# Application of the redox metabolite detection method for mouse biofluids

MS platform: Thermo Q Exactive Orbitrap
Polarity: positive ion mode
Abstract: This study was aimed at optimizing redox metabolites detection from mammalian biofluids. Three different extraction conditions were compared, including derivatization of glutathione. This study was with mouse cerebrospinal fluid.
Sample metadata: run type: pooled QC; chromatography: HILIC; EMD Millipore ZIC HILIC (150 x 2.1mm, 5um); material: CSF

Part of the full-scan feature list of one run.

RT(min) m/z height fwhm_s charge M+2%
12.40 177.055 3.7e4 66 - -
12.40 231.097 3.1e4 9 - -
12.40 472.339 3.0e4 15 - -
12.40 159.100 2.8e4 11 - -
12.40 327.253 2.8e4 11 - -
12.40 177.039 2.6e4 18 - -
12.40 138.103 2.2e4 31 - -
12.44 274.910 2.8e4 15 - -
12.44 185.092 2.6e4 15 - -
12.44 74.060 2.5e4 42 - -
12.44 111.055 2.4e4 22 - -
12.44 196.980 2.1e4 9 - -
12.48 98.984 5.4e4 9 - -
12.48 214.032 4.2e4 53 - -
12.48 188.129 3.3e4 24 - -
12.48 140.082 2.8e4 20 - -
12.48 106.086 2.5e4 11 - -
12.48 210.196 2.5e4 42 - -
12.48 170.165 2.5e4 39 - -
12.48 160.181 2.3e4 15 - -
12.48 600.519 2.2e4 9 - -
12.48 126.091 2.0e4 18 - -
12.51 298.187 7.7e4 22 - -
12.51 203.956 3.5e4 35 - -
12.51 261.121 2.8e4 35 - -
12.51 72.081 2.8e4 116 - -
12.51 573.491 2.6e4 15 - -
12.51 230.140 2.6e4 18 - -
12.51 236.113 2.4e4 42 - -
12.51 112.087 2.3e4 33 - -
12.51 200.201 2.0e4 13 - -
12.51 117.139 2.0e4 9 - -
12.51 305.268 1.9e4 9 - -
12.51 314.147 1.9e4 11 - -
12.51 87.044 1.8e4 9 - -
12.55 405.299 3.3e4 77 - -
12.55 139.075 3.0e4 68 - -
12.55 107.070 2.9e4 11 - -
12.55 158.118 2.9e4 37 - -
12.55 130.933 2.8e4 18 - -
